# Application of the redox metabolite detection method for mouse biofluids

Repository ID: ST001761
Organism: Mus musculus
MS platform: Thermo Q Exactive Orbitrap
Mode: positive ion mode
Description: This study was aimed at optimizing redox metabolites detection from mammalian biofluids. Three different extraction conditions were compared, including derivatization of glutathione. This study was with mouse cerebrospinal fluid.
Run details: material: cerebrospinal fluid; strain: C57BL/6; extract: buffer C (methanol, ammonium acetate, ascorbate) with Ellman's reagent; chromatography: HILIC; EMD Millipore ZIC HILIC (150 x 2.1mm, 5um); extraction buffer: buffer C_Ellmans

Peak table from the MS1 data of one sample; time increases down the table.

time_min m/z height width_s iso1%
7.39 106.086 2.7e4 25 -
7.39 279.180 2.6e4 16 -
7.39 100.039 2.3e4 44 -
7.39 654.565 2.2e4 10 -
7.39 159.100 2.1e4 13 -
7.41 309.227 4.2e4 72 -
7.41 493.349 3.7e4 70 -
7.41 496.420 2.6e4 30 -
7.41 142.086 2.5e4 40 -
7.41 123.080 2.4e4 78 -
7.41 131.085 2.2e4 46 -
7.41 211.180 2.2e4 21 -
7.41 425.364 2.0e4 9 -
7.44 217.082 1.0e5 16 -
7.44 250.086 8.8e4 259 -
7.44 380.241 6.5e4 103 -
7.44 148.025 5.7e4 126 -
7.44 247.092 4.9e4 16 -
7.44 122.089 4.6e4 11 -
7.44 121.087 4.6e4 15 -
7.44 119.049 4.3e4 18 -
7.44 432.237 4.2e4 105 -
7.44 169.133 4.1e4 123 -
7.44 203.139 4.0e4 15 -
7.44 358.201 3.3e4 39 -
7.44 122.080 3.2e4 12 -
7.44 287.221 3.2e4 152 -
7.44 612.181 2.9e4 50 -
7.44 284.331 2.8e4 31 -
7.44 278.247 2.7e4 40 -
7.44 132.065 2.7e4 24 -
7.44 103.956 2.6e4 34 -
7.46 186.160 5.8e4 43 -
7.46 273.253 3.6e4 45 -
7.46 341.397 2.5e4 9 -
7.46 220.177 2.5e4 9 -
7.46 449.293 2.5e4 40 -
7.46 658.508 2.4e4 33 -
7.46 181.122 2.4e4 33 -
7.46 278.012 2.3e4 17 -
7.46 126.066 2.1e4 36 -
7.49 123.044 7.9e4 21 -
7.49 147.044 5.2e4 18 -
7.49 270.315 1.9e4 24 -
7.51 193.159 2.5e4 35 -
7.51 294.263 2.1e4 8 -
7.54 156.074 8.5e4 15 -
7.54 173.081 3.8e4 21 -
7.54 211.169 3.5e4 78 -
7.54 91.054 2.4e4 15 -
7.54 156.102 2.4e4 55 -
7.54 268.190 1.8e4 9 -
7.56 241.154 9.8e4 29 -
7.56 127.076 9.0e4 18 -
7.56 201.050 7.6e4 17 -
7.56 155.154 4.9e4 92 -
7.56 257.026 4.8e4 18 -
7.56 533.387 4.1e4 79 -
7.56 144.096 3.5e4 12 -
7.56 277.237 3.1e4 39 -
7.56 278.268 3.0e4 68 -
7.56 112.039 2.9e4 36 -
7.56 236.072 2.8e4 17 -
7.56 159.157 2.8e4 60 -
7.56 378.357 2.7e4 14 -
7.56 244.118 2.2e4 6 -
7.56 473.102 2.2e4 14 -
7.56 195.138 1.9e4 9 -
7.59 203.183 5.6e4 150 -
7.59 82.014 3.9e4 66 -
7.59 150.076 3.5e4 27 -
7.59 247.226 3.2e4 41 -
7.59 175.112 2.7e4 35 -
7.59 217.107 2.6e4 20 -
7.59 139.075 2.3e4 39 -
7.59 211.019 2.1e4 14 -
7.61 139.018 7.5e4 78 -
7.61 450.022 2.9e4 20 -
7.61 246.001 1.9e4 12 -
7.61 87.044 1.9e4 29 -
7.61 116.016 1.9e4 12 -
7.66 405.299 2.7e4 17 -
7.66 256.092 2.5e4 15 -
7.69 143.081 6.9e4 21 -
7.69 218.987 3.4e4 14 -
7.69 333.299 2.3e4 33 -
7.69 223.096 2.0e4 9 -
7.69 235.056 1.9e4 15 -
7.71 146.081 7.1e4 23 -
7.71 74.060 2.7e4 84 -
7.71 127.112 2.5e4 21 -
7.71 88.112 2.3e4 29 -
7.71 231.170 2.2e4 9 -
7.71 341.396 2.0e4 18 -
7.71 221.074 1.8e4 12 -
7.71 256.175 1.8e4 15 -
7.74 229.154 1.0e5 17 -
7.74 171.076 3.5e4 26 -
7.74 221.110 3.4e4 27 -
7.74 109.101 2.7e4 124 -
7.74 167.081 2.7e4 14 -
7.74 160.120 2.4e4 15 -
7.76 161.092 7.0e4 18 -
7.76 124.897 2.3e4 14 -
7.76 180.102 2.1e4 14 -
7.81 122.060 2.9e4 66 -
7.81 185.154 2.8e4 67 -
7.81 600.467 2.0e4 23 -
7.81 305.303 2.0e4 15 -
7.81 425.363 1.9e4 8 -
7.81 91.054 1.7e4 8 -
7.84 183.162 8.4e4 9 -
7.84 209.003 8.0e4 20 -
7.84 278.086 3.9e4 26 -
7.84 196.126 2.5e4 12 -
7.84 221.138 2.1e4 18 -
7.84 293.174 2.1e4 9 -
7.86 111.117 2.6e4 27 -
7.86 183.138 2.5e4 29 -
7.86 314.146 2.4e4 49 -
7.86 126.895 2.4e4 20 -
7.86 208.133 2.3e4 12 -
7.86 140.107 2.1e4 8 -
7.89 379.030 2.8e4 17 -
7.89 214.253 2.3e4 9 -
7.89 490.401 1.9e4 11 -
7.89 126.091 1.9e4 9 -
7.91 173.092 5.8e4 20 -
7.91 182.033 4.7e4 30 -
7.91 423.012 3.6e4 17 -
7.91 133.097 3.2e4 14 -
7.91 188.129 2.6e4 23 -
7.91 142.134 2.5e4 17 -
7.91 131.085 2.5e4 21 -
7.91 118.050 2.1e4 26 -
7.94 155.010 4.2e4 15 -
7.94 220.133 2.8e4 26 -
7.96 185.056 8.3e4 17 -
7.96 211.019 7.3e4 24 -
7.96 225.048 5.8e4 18 -
7.96 144.029 5.1e4 80 -
7.96 408.368 2.4e4 9 -
7.96 210.112 2.4e4 27 -
7.96 293.134 2.2e4 14 -
7.96 127.112 2.2e4 15 -
7.96 173.118 2.1e4 20 -
7.96 318.079 2.1e4 17 -
7.99 190.034 1.1e5 94 -
7.99 156.984 4.5e4 26 -
7.99 115.957 2.9e4 18 -
7.99 759.220 2.9e4 87 -
7.99 234.982 2.8e4 44 -
7.99 445.119 2.6e4 20 -
7.99 169.170 2.3e4 17 -
7.99 230.066 2.0e4 15 -
8.02 80.948 6.7e4 24 -
8.02 167.045 3.5e4 15 -
8.02 220.177 3.4e4 47 -
8.02 99.055 3.1e4 68 -
8.02 144.102 2.7e4 38 -
8.02 75.093 2.7e4 38 -
8.02 268.190 2.4e4 48 -
8.02 390.321 2.3e4 14 -
8.04 214.091 1.1e5 90 -
8.04 208.045 8.8e4 38 -
8.04 307.095 4.8e4 15 -
8.04 446.053 4.1e4 14 -
8.04 126.055 2.8e4 63 -
8.07 709.071 4.8e4 15 -
8.07 448.050 2.7e4 14 -
8.07 425.287 2.3e4 9 -
8.07 180.110 2.2e4 26 -
8.09 711.069 9.1e4 17 -
8.09 336.052 3.6e4 15 -
8.09 177.043 3.1e4 14 -
8.09 179.040 3.0e4 9 -
8.09 141.006 3.0e4 21 -
8.09 287.044 2.9e4 11 -
8.09 244.118 2.8e4 30 -
8.09 285.046 2.7e4 14 -
8.12 172.067 1.1e5 15 -
8.12 715.063 1.1e5 17 -
8.12 713.066 1.1e5 18 -
8.12 338.050 7.0e4 17 -
8.12 717.060 6.6e4 17 -
8.12 340.047 6.2e4 17 -
8.12 235.092 5.3e4 17 -
8.12 217.082 5.1e4 21 -
8.12 366.976 4.9e4 18 -
8.12 342.043 4.1e4 15 -
8.12 263.000 3.3e4 14 -
8.12 444.056 3.0e4 15 -
8.12 238.092 2.9e4 11 -
8.12 167.081 2.8e4 51 -
8.12 601.522 2.5e4 29 -
8.12 247.129 2.4e4 11 -
8.12 464.143 2.4e4 27 -
8.12 317.149 2.3e4 21 -
8.12 354.284 2.1e4 20 -
8.12 295.113 2.1e4 9 -
